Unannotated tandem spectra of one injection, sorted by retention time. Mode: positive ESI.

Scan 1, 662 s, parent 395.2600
282.2005:1.00; 311.2043:0.93; 377.2522:0.67; 310.2018:0.66; 309.1996:0.39; 281.1949:0.36; 239.1970:0.31; 283.2074:0.14; 240.2006:0.13; 127.0721:0.12; 283.1823:0.11; 377.3500:0.10; 308.1970:0.09; 140.1063:0.09

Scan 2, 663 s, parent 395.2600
376.2769:1.00; 377.2649:0.42; 282.1692:0.14; 310.2451:0.11; 239.1307:0.07; 375.3898:0.05; 281.1902:0.05; 309.2298:0.04; 374.2844:0.04

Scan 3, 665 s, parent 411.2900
393.3253:1.00; 394.2556:0.19; 351.2674:0.19; 337.2528:0.15; 392.3500:0.15; 233.1320:0.15; 379.3912:0.13; 353.3237:0.13; 375.4114:0.11; 309.2784:0.10; 323.2436:0.09; 367.3134:0.08; 365.3773:0.08; 310.2011:0.07

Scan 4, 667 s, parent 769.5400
467.4202:1.00; 468.4291:0.95; 385.3274:0.45; 669.5905:0.33; 184.1781:0.31; 386.3063:0.28; 668.6080:0.20; 586.5535:0.20; 585.4368:0.18; 185.1834:0.10; 302.1951:0.09; 751.4796:0.06; 629.6633:0.04

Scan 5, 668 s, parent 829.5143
812.6793:1.00; 821.2455:0.84; 811.6359:0.61; 227.1527:0.35; 771.5009:0.34; 799.1558:0.34; 797.3577:0.32; 769.5466:0.32; 755.1194:0.25; 716.7263:0.23; 777.2191:0.22; 735.5908:0.20; 793.6418:0.20; 742.7346:0.20

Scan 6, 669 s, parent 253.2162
235.2572:1.00; 217.2444:0.31; 197.1651:0.26; 196.2183:0.15; 207.2065:0.14; 236.2509:0.12; 181.1837:0.12; 180.1808:0.11; 195.1811:0.09; 138.1661:0.09; 153.1489:0.06; 211.1758:0.06; 137.1607:0.05; 193.1667:0.05

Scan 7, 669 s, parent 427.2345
140.1066:1.00; 149.0593:0.08; 123.0409:0.05; 111.0434:0.05

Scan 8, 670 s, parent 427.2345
409.2719:1.00; 410.2369:0.60; 140.0412:0.50; 269.1214:0.49; 395.3623:0.23; 367.2542:0.22; 391.3165:0.15; 353.3378:0.15; 315.2560:0.14; 287.1435:0.12; 369.2754:0.11; 325.2855:0.11; 255.1464:0.10; 371.3082:0.10

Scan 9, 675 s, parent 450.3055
392.2535:1.00; 308.1961:0.62; 374.2422:0.45; 398.3512:0.07; 275.1609:0.07; 307.1763:0.07; 341.4117:0.06; 341.7452:0.06; 100.0558:0.05

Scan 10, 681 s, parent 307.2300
289.3358:1.00; 271.2943:0.24; 261.2504:0.10; 171.2142:0.05; 193.9511:0.05; 201.1931:0.05

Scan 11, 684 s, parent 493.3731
392.3263:1.00; 102.0728:0.54; 393.3747:0.19; 394.3499:0.12; 476.4893:0.11; 475.3738:0.06

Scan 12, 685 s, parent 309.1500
291.2513:1.00; 207.1216:0.95; 208.0908:0.69; 225.1991:0.64; 224.2692:0.61; 119.1059:0.34; 173.0988:0.26; 292.2346:0.21; 237.2785:0.20; 231.2267:0.18; 263.2574:0.17; 277.2991:0.13; 226.2526:0.13; 253.2437:0.12

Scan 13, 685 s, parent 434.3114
102.1275:1.00; 266.1853:0.39; 350.2421:0.37; 376.2581:0.26; 308.1960:0.07

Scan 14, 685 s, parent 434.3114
350.3410:1.00; 416.4185:0.47; 376.3132:0.23; 102.1334:0.20; 417.3438:0.15; 332.2817:0.13; 415.4344:0.09; 374.3759:0.08; 392.4411:0.07; 402.3526:0.06; 375.3135:0.06; 398.4487:0.06; 378.1916:0.05

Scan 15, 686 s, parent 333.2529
315.2234:1.00; 287.3024:0.21; 259.2451:0.12; 211.1129:0.11; 149.1299:0.11; 273.3024:0.10; 275.2480:0.08; 316.2248:0.08; 297.2482:0.08; 277.3090:0.07; 250.1875:0.07; 249.2841:0.06; 193.1535:0.05; 289.2582:0.05

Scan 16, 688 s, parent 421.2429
376.2587:1.00; 281.2438:0.11; 140.1430:0.05

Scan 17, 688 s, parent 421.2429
319.2607:1.00; 376.3008:0.46; 337.2585:0.18; 375.3866:0.08; 403.3595:0.07; 281.3406:0.07; 404.3311:0.05

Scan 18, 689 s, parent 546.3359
409.3048:1.00; 124.1117:0.43; 302.1954:0.41; 457.3261:0.37; 469.3257:0.37; 171.1486:0.25; 546.3367:0.25; 102.0911:0.20; 168.1377:0.16; 425.2997:0.06; 456.3173:0.06; 140.1429:0.04; 447.2052:0.04

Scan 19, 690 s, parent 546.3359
469.3407:1.00; 483.4018:0.71; 457.4269:0.51; 409.3350:0.35; 395.3130:0.26; 455.3071:0.23; 410.3438:0.13; 456.3835:0.13; 171.1231:0.10; 447.3532:0.09; 528.4344:0.09; 499.3986:0.06; 485.3153:0.04; 514.4290:0.04

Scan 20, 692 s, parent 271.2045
253.2501:1.00; 215.1115:0.31; 243.1125:0.28; 254.2390:0.16; 229.0576:0.15; 211.2454:0.12; 197.1872:0.12; 225.0655:0.10; 148.9297:0.09; 213.2662:0.09; 235.2339:0.08; 165.1354:0.08; 201.1220:0.08; 187.1949:0.06

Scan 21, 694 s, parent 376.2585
293.2208:1.00; 358.3486:0.79; 302.3267:0.35; 209.1158:0.16; 274.3380:0.15; 292.2890:0.14; 341.2148:0.11; 291.2646:0.11; 318.2582:0.06; 359.2425:0.06; 294.1334:0.05; 317.3569:0.05; 331.2480:0.05; 367.0128:0.05

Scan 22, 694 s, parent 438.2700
393.2573:1.00; 338.2314:0.99; 375.2480:0.69; 309.1984:0.53; 291.1931:0.39; 96.0806:0.34; 308.1956:0.27; 337.1876:0.26; 298.2019:0.24; 169.1334:0.14; 97.0837:0.12; 290.1706:0.11; 104.0554:0.10; 105.0336:0.10

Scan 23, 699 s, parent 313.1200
257.0924:1.00; 295.2769:0.42; 83.0487:0.40; 271.2250:0.18; 253.2246:0.17; 174.9819:0.17; 183.1873:0.14; 285.2580:0.12; 284.2743:0.10; 283.2300:0.10; 227.1504:0.09; 156.1348:0.09; 207.1593:0.08; 149.1350:0.07

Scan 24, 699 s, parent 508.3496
116.1067:1.00; 223.1323:0.36; 393.2569:0.33; 117.1099:0.25; 309.2000:0.18; 375.2468:0.13; 308.1960:0.11; 135.0797:0.08; 396.2695:0.08; 392.2539:0.07; 116.1433:0.05; 490.9456:0.05; 374.2407:0.04; 173.0946:0.04

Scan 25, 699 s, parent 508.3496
491.3566:1.00; 393.2901:0.50; 392.3165:0.20; 222.9290:0.18; 490.5462:0.18; 421.2683:0.07; 396.2562:0.06; 395.2931:0.04; 450.4074:0.04

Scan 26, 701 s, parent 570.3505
570.3499:1.00; 216.1224:0.97; 356.2295:0.93; 123.1165:0.24; 195.0355:0.10; 202.1068:0.07; 176.0913:0.06; 140.1067:0.05; 316.1985:0.04; 242.1380:0.04

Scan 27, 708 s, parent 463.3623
376.3227:1.00; 350.3252:0.94; 349.2924:0.69; 445.4174:0.39; 446.3444:0.27; 351.2643:0.25; 323.3436:0.24; 405.4166:0.15; 322.2176:0.15; 348.3463:0.11; 431.4530:0.09; 407.2800:0.08; 444.4836:0.07; 141.0931:0.07

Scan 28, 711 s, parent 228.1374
210.1693:1.00; 211.1710:0.64; 193.2239:0.37; 170.1277:0.20; 186.1034:0.14; 175.0995:0.13; 128.1382:0.12; 171.1803:0.12; 152.0865:0.11; 182.1406:0.10; 168.1485:0.09; 196.1632:0.08; 185.1476:0.08; 151.1402:0.07

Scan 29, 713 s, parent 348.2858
330.3521:1.00; 331.3054:0.41; 313.2340:0.16; 312.3083:0.14; 235.1458:0.13; 292.2423:0.13; 302.2859:0.12; 290.2638:0.11; 306.2165:0.10; 289.3163:0.10; 236.2733:0.09; 304.2230:0.08; 206.2505:0.08; 318.2401:0.07

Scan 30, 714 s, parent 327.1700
207.0956:1.00; 309.1838:0.98; 253.1963:0.64; 205.0688:0.37; 291.2145:0.19; 105.0177:0.18; 267.2949:0.14; 281.2281:0.13; 249.0776:0.11; 169.1485:0.10; 251.0858:0.09; 310.2719:0.08; 271.0639:0.08; 285.2109:0.08

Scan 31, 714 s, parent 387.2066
331.1295:1.00; 105.0697:0.82; 175.0149:0.12; 229.0981:0.09; 275.0670:0.07; 231.0775:0.07

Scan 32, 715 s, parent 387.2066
331.2189:1.00; 105.0748:0.17; 369.2068:0.14; 281.1646:0.07

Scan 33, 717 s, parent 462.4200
349.3136:1.00; 348.2909:0.39; 350.3570:0.31; 322.2020:0.22; 462.4206:0.16; 321.2486:0.10; 140.1790:0.08; 323.1257:0.08; 444.2997:0.07; 406.4143:0.05

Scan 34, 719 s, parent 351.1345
333.2980:1.00; 138.0824:0.48; 185.1154:0.33; 195.0925:0.18; 305.2663:0.12; 293.1244:0.10; 332.3015:0.09; 229.1118:0.08; 237.1083:0.08; 193.2436:0.07; 315.2297:0.07; 139.0594:0.07; 251.1914:0.06; 149.1286:0.06

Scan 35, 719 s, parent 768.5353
768.5355:1.00; 184.1690:0.45; 467.3468:0.27; 385.2685:0.19; 668.4464:0.11; 302.1954:0.06; 166.1585:0.04; 102.0911:0.02; 285.1798:0.02

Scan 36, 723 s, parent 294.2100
221.1014:1.00

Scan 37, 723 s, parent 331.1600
211.0728:1.00; 210.1041:0.98; 209.0999:0.42; 313.2999:0.23; 271.2417:0.06; 275.1439:0.06

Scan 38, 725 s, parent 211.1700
165.1722:1.00; 127.0518:0.30; 109.1057:0.24; 193.2050:0.19; 139.1189:0.13; 123.0930:0.13; 83.0976:0.10; 97.1150:0.09; 141.0682:0.08; 137.1634:0.07; 111.1510:0.07; 95.1330:0.07; 155.1167:0.07; 138.1134:0.06

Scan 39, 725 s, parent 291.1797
235.0928:1.00; 273.2373:0.43; 179.0429:0.23; 221.2318:0.12; 169.1003:0.09; 263.2388:0.09; 245.2332:0.07; 255.2924:0.04

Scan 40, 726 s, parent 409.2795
391.3600:1.00; 377.3357:0.19; 392.2909:0.18; 349.4224:0.15; 287.1938:0.12; 373.4603:0.12; 390.4462:0.11; 351.3873:0.10; 182.9352:0.09; 321.3445:0.09; 363.4299:0.07; 293.2671:0.06; 353.3024:0.05; 307.2078:0.05

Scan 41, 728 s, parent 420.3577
88.0892:1.00; 402.2317:0.87; 333.2772:0.28; 403.3197:0.27; 390.3214:0.18; 281.3389:0.15; 336.2604:0.13; 405.3740:0.13; 308.1128:0.12; 334.3802:0.11; 362.3447:0.09; 364.2298:0.09; 385.3895:0.08; 374.2726:0.07

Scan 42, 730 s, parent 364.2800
149.0592:1.00; 346.2620:0.53; 290.2101:0.37; 252.1468:0.23; 140.1071:0.18; 106.9014:0.16; 229.1410:0.15; 291.2148:0.14; 168.0754:0.13; 287.7481:0.13; 123.0803:0.13; 282.0685:0.12; 362.4353:0.12; 139.9268:0.11

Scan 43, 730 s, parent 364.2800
346.2737:1.00; 347.3029:0.42; 88.1130:0.22; 332.3384:0.08; 328.3509:0.07; 290.3120:0.07; 305.1987:0.07; 149.1253:0.06; 306.3640:0.05; 318.3577:0.05; 336.3389:0.05; 307.2417:0.05; 304.3334:0.05; 248.2136:0.05

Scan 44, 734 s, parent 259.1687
203.2300:1.00; 148.9377:0.88; 241.2355:0.87; 217.0694:0.65; 231.1500:0.26; 201.1037:0.21; 185.1818:0.20; 189.0620:0.19; 199.1282:0.18; 137.1408:0.15; 213.2046:0.12; 215.2067:0.11; 135.0780:0.11; 175.1074:0.10

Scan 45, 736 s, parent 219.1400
219.1373:1.00; 149.0593:0.19; 201.1268:0.11; 173.0957:0.05; 97.0647:0.03; 135.0799:0.03; 201.0908:0.02; 145.0647:0.02; 191.1063:0.02; 177.0908:0.01; 121.0280:0.01; 95.0855:0.01; 177.1273:0.01; 149.0959:0.01

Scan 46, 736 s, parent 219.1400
201.1171:1.00; 149.1194:0.48; 163.1109:0.39; 145.1458:0.30; 177.1495:0.28; 135.0772:0.23; 159.1353:0.18; 161.1432:0.14; 123.1559:0.14; 191.2116:0.13; 173.1996:0.11; 121.0835:0.06; 178.1758:0.06; 83.1200:0.06

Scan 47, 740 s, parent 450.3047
392.2866:1.00; 432.3341:0.55; 394.1199:0.45; 393.2208:0.17; 337.3244:0.16; 431.4332:0.10; 376.3936:0.08; 348.2835:0.08; 433.2473:0.08; 336.3565:0.08; 377.3221:0.08; 391.3781:0.07; 140.0708:0.06; 421.4316:0.06

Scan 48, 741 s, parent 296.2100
279.2403:1.00; 278.3008:0.66; 223.2094:0.22; 222.1724:0.11; 260.2604:0.06; 268.2556:0.06; 140.1774:0.04

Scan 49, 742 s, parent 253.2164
235.2291:1.00; 196.2442:0.19; 217.2275:0.17; 181.2131:0.16; 236.2165:0.12; 180.1943:0.11; 138.1284:0.10; 211.1395:0.08; 195.1992:0.07; 141.1537:0.06; 153.1340:0.05; 139.1432:0.05

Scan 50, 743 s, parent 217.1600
95.0654:1.00; 199.1459:0.68; 135.0535:0.39; 161.1072:0.25; 175.0872:0.19; 189.1797:0.17; 198.2469:0.13; 157.9290:0.11; 157.1269:0.09; 173.0779:0.09; 147.1314:0.09; 148.9661:0.07; 175.9617:0.06; 133.1310:0.06

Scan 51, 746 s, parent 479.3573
392.3038:1.00; 366.3353:0.21; 461.3896:0.14; 367.3203:0.10; 323.2989:0.09; 393.0099:0.07; 365.3148:0.06; 421.3329:0.06; 391.6638:0.05; 419.3345:0.05; 324.2799:0.05

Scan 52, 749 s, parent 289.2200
271.2385:1.00; 148.8997:0.20; 243.2918:0.18; 167.1400:0.15; 253.2392:0.11; 231.1552:0.08; 261.2505:0.08; 215.1322:0.08; 229.1928:0.07; 233.1750:0.07; 219.1625:0.07; 85.1068:0.07; 205.1021:0.06; 203.1574:0.06

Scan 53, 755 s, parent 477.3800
477.3766:1.00; 102.1275:0.91; 365.2525:0.16; 323.2546:0.06; 376.2584:0.04

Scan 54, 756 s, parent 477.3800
365.2315:1.00; 459.3492:0.45; 102.1034:0.33; 390.2270:0.23; 323.2312:0.21; 376.3016:0.21; 460.3228:0.15; 417.2840:0.14; 419.2621:0.12; 377.3817:0.10; 441.4339:0.08; 445.3256:0.08; 421.2098:0.07; 364.2405:0.05

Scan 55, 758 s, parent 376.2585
358.2550:1.00; 293.1689:0.94; 302.2518:0.49; 100.0630:0.27; 359.2130:0.20; 292.2600:0.19; 209.1839:0.16; 320.2394:0.10; 331.2859:0.09; 316.2789:0.08; 357.2840:0.07; 230.7641:0.07; 280.2321:0.06; 303.1985:0.06

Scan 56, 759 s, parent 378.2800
360.3557:1.00; 361.3607:0.63; 266.2188:0.31; 294.2957:0.16; 318.3462:0.13; 359.4154:0.12; 320.3195:0.11; 346.3532:0.10; 303.3554:0.10; 276.3120:0.09; 295.3148:0.08; 343.3738:0.07; 306.2978:0.07; 342.3933:0.07

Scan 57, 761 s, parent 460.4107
348.3356:1.00; 321.3057:0.30; 140.1432:0.10; 388.3151:0.09; 404.2642:0.09; 347.3528:0.06; 405.2849:0.04; 353.2326:0.04

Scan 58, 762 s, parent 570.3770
553.4886:1.00; 552.4712:0.97; 195.0456:0.45; 512.4388:0.43; 510.2392:0.35; 538.2598:0.27; 551.7612:0.25; 392.3239:0.25; 513.5966:0.25; 535.4182:0.23; 534.5892:0.23; 356.3201:0.21; 511.2954:0.17; 526.0701:0.17

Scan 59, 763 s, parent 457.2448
439.2973:1.00; 397.4160:0.35; 438.4153:0.25; 440.2700:0.22; 334.8781:0.22; 399.3239:0.22; 325.3172:0.18; 337.3560:0.17; 425.3433:0.16; 400.6609:0.13; 401.4109:0.13; 321.2724:0.13; 421.3141:0.12; 383.1764:0.11

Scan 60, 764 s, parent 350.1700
135.9909:1.00; 333.2381:0.97; 256.1205:0.20; 332.2701:0.14; 218.2586:0.11

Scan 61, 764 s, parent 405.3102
170.1133:1.00; 349.0765:0.54; 387.2854:0.45; 169.1912:0.35; 220.1286:0.16; 388.2672:0.09; 265.1820:0.08; 237.1727:0.06; 348.3426:0.05; 386.2881:0.05; 151.0974:0.05; 369.2661:0.05; 277.1680:0.04; 219.1410:0.04

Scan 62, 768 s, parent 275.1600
257.1833:1.00; 219.0698:0.71; 229.2346:0.19; 149.0370:0.18; 205.0868:0.17; 233.1684:0.15; 153.0396:0.14; 191.1501:0.14; 247.1780:0.14; 215.0237:0.13; 201.0620:0.10; 217.1409:0.10; 231.1587:0.09; 163.1759:0.09

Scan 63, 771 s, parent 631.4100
622.9194:1.00; 518.5127:0.79; 519.4418:0.59; 614.4308:0.57; 492.4654:0.48; 491.4835:0.43; 503.5156:0.28; 227.1873:0.27; 517.4813:0.18; 613.5236:0.15; 476.5022:0.11; 490.5534:0.09; 502.4796:0.08; 477.4366:0.07

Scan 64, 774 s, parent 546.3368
457.5255:1.00; 425.3025:0.82; 170.0575:0.40; 485.4363:0.37; 483.3117:0.23; 407.3644:0.11; 467.4091:0.07; 528.4227:0.05; 498.5850:0.05; 500.3983:0.04

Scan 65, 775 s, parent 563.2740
545.5390:1.00; 526.7034:0.56; 451.3609:0.53; 546.4711:0.39; 450.3629:0.31; 505.4272:0.30; 544.5859:0.26; 503.5768:0.22; 171.2036:0.21; 392.2218:0.18; 527.5311:0.16; 531.3885:0.16; 533.5701:0.15; 393.3705:0.14

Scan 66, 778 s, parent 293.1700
293.1728:1.00; 149.0591:0.46; 109.1009:0.17; 275.2007:0.03; 265.1794:0.03; 237.1107:0.03; 233.1531:0.02; 121.0283:0.02; 137.0956:0.02; 123.1165:0.02

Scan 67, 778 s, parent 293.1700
275.2042:1.00; 149.0842:0.55; 127.0953:0.51; 237.1757:0.37; 257.2589:0.19; 249.2192:0.15; 221.2281:0.12; 233.2343:0.11; 195.0211:0.11; 247.2329:0.09; 209.1797:0.09; 219.1029:0.07; 151.1769:0.06; 167.0918:0.06

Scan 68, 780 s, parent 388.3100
371.4445:1.00; 343.3110:0.17; 370.2910:0.16; 332.2609:0.15; 325.2820:0.10; 355.2868:0.08; 327.2356:0.08; 373.1971:0.07; 353.3115:0.05

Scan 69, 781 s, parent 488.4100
488.4040:1.00; 300.2768:0.19; 140.1429:0.09; 300.7786:0.07; 376.2630:0.04; 460.4108:0.03; 334.2708:0.01; 486.4235:0.01; 141.1463:0.01; 461.4135:0.01

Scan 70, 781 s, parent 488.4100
376.3466:1.00; 375.3040:0.21; 470.3872:0.12; 377.3249:0.11; 334.3624:0.08; 349.3632:0.08; 471.4123:0.08; 431.7988:0.07; 374.3806:0.07

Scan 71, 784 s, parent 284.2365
266.3187:1.00; 267.2467:0.66; 265.2620:0.14; 242.1630:0.12; 248.3134:0.12; 257.1355:0.11; 186.1376:0.09; 225.1049:0.07; 252.2905:0.06; 182.0869:0.06; 210.1923:0.06; 238.2480:0.06; 137.1544:0.06; 224.1311:0.06

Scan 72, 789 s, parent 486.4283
374.2004:1.00; 347.2761:0.27; 469.3680:0.22; 468.3694:0.17; 426.2307:0.12; 140.1127:0.11; 430.9438:0.10; 373.2160:0.09; 375.0810:0.06; 428.3422:0.06; 451.2507:0.04

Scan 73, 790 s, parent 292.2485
131.1360:1.00; 113.0383:0.43; 170.1559:0.32; 169.1745:0.32; 264.0624:0.16; 71.0947:0.14; 85.0674:0.11; 275.2701:0.08; 236.2097:0.07; 256.1663:0.07; 123.0664:0.06; 83.1078:0.05; 95.1261:0.05; 246.2150:0.04

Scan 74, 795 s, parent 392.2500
374.2654:1.00; 308.2168:0.20; 307.2127:0.14; 374.9238:0.07

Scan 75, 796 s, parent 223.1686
205.1725:1.00; 105.1280:0.29; 139.1105:0.23; 177.1875:0.20; 165.2111:0.18; 167.0951:0.15; 129.1035:0.13; 179.2092:0.12; 195.1768:0.11; 109.0777:0.08; 127.1492:0.07; 207.0811:0.06; 121.0891:0.06; 206.1222:0.06

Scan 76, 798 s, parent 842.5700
133.0854:1.00; 277.2155:0.44; 278.2186:0.39; 233.1894:0.37; 234.1925:0.29; 134.0887:0.24; 177.1114:0.19; 121.0644:0.18; 279.2219:0.16; 147.0798:0.15; 165.0904:0.15; 90.0628:0.11; 131.0697:0.11; 235.1955:0.09

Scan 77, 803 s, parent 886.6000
133.0855:1.00; 277.2155:0.48; 233.1895:0.41; 278.2188:0.41; 234.1927:0.30; 134.0889:0.24; 121.0645:0.21; 177.1115:0.19; 147.0800:0.16; 279.2221:0.16; 165.0906:0.16; 227.2001:0.15; 90.0629:0.13; 131.0701:0.11

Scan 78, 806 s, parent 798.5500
133.0855:1.00; 277.2155:0.43; 278.2188:0.42; 233.1894:0.42; 234.1926:0.37; 134.0888:0.24; 121.0645:0.20; 177.1113:0.19; 165.0905:0.19; 279.2218:0.18; 147.0800:0.16; 90.0628:0.14; 131.0698:0.11; 166.0936:0.09

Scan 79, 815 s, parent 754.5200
133.0854:1.00; 277.2153:0.45; 278.2185:0.42; 233.1893:0.33; 134.0888:0.25; 234.1926:0.24; 177.1115:0.21; 279.2216:0.20; 165.0904:0.17; 121.0643:0.16; 90.0628:0.15; 147.0798:0.15; 235.1957:0.09; 131.0697:0.09

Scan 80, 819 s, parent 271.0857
253.2471:1.00; 215.1198:0.38; 235.1999:0.21; 225.1510:0.19; 243.1764:0.18; 191.1001:0.12; 197.0527:0.11; 213.1229:0.11; 211.0783:0.10; 229.2133:0.10; 234.2281:0.10; 145.1369:0.07; 201.0698:0.07; 123.1508:0.06

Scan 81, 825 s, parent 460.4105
348.3539:1.00; 321.3579:0.31; 404.3416:0.29; 442.4092:0.14; 140.1000:0.10; 443.3571:0.09; 347.3566:0.09; 403.2667:0.06; 388.2820:0.05

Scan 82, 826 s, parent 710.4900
133.0854:1.00; 654.2272:0.65; 610.2346:0.60; 278.2189:0.43; 277.2151:0.38; 134.0889:0.33; 233.1890:0.33; 234.1928:0.23; 177.1114:0.22; 279.2213:0.19; 147.0799:0.18; 653.2213:0.17; 165.0904:0.16; 90.0628:0.14

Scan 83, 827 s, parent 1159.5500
1141.8312:1.00; 1115.5237:0.69; 931.6169:0.53; 1013.5358:0.41; 277.1924:0.36; 1127.7946:0.36; 1069.6097:0.35; 535.4570:0.31; 591.5703:0.29; 934.7896:0.28; 901.5870:0.28; 595.2634:0.26; 961.6705:0.25; 592.6124:0.25

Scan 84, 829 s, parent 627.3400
515.5422:1.00; 609.5842:0.91; 527.0102:0.41; 567.7125:0.40; 326.3178:0.27; 610.6022:0.21; 569.5306:0.21; 489.4962:0.20; 595.4948:0.20; 426.5240:0.20; 539.4849:0.20; 385.3739:0.18; 488.5291:0.18; 473.5563:0.18

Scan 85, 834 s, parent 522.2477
505.3206:1.00; 337.2580:0.23; 504.3972:0.14; 466.3932:0.06; 484.5605:0.06; 410.3286:0.05

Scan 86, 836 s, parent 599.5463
487.5511:1.00; 460.4756:0.64

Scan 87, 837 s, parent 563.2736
545.4655:1.00; 505.3439:0.34; 451.2814:0.34; 554.2608:0.26; 450.2922:0.24; 544.5063:0.24; 504.3320:0.19; 531.4018:0.17; 546.3730:0.16; 393.3008:0.15; 503.4435:0.13; 392.2496:0.12; 527.3339:0.12; 475.4787:0.12

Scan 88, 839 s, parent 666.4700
133.0855:1.00; 278.2181:0.46; 277.2156:0.42; 134.0889:0.37; 177.1115:0.32; 279.2216:0.26; 649.4431:0.22; 233.1892:0.16; 165.0910:0.15; 666.4643:0.14; 178.1148:0.14; 234.1927:0.13; 121.0646:0.13; 135.0896:0.13

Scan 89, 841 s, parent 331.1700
295.2054:1.00; 313.2391:0.70; 211.0840:0.13; 210.1146:0.08; 303.1151:0.08; 207.1738:0.08; 275.2674:0.07; 209.1932:0.06; 314.2694:0.05; 253.2001:0.05; 271.2432:0.05; 285.0878:0.05; 149.1235:0.05; 117.0901:0.04

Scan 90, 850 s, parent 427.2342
409.2672:1.00; 381.3132:0.69; 269.3322:0.51; 159.1064:0.49; 410.2282:0.33; 349.2811:0.25; 205.1571:0.22; 315.3825:0.19; 408.2888:0.18; 367.4501:0.15; 287.2054:0.13; 307.2625:0.12; 369.3885:0.12; 395.3390:0.12

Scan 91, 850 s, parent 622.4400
133.0855:1.00; 278.2188:0.47; 277.2155:0.43; 134.0889:0.35; 279.2218:0.32; 233.1894:0.26; 165.0905:0.25; 234.1926:0.24; 177.1115:0.21; 121.0645:0.21; 90.0629:0.14; 166.0938:0.14; 235.1957:0.13; 178.1149:0.11

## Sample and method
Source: Homo sapiens
Mass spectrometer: LTQ Orbitrap Velos
Preparation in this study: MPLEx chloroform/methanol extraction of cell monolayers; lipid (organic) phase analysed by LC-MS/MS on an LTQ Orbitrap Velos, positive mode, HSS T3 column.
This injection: material: primary human airway epithelial cells; time: 48 h; treatment: mock infection; method: lipidomics LC-MS/MS positive mode, HSS T3 column, LTQ Orbitrap Velos
Title: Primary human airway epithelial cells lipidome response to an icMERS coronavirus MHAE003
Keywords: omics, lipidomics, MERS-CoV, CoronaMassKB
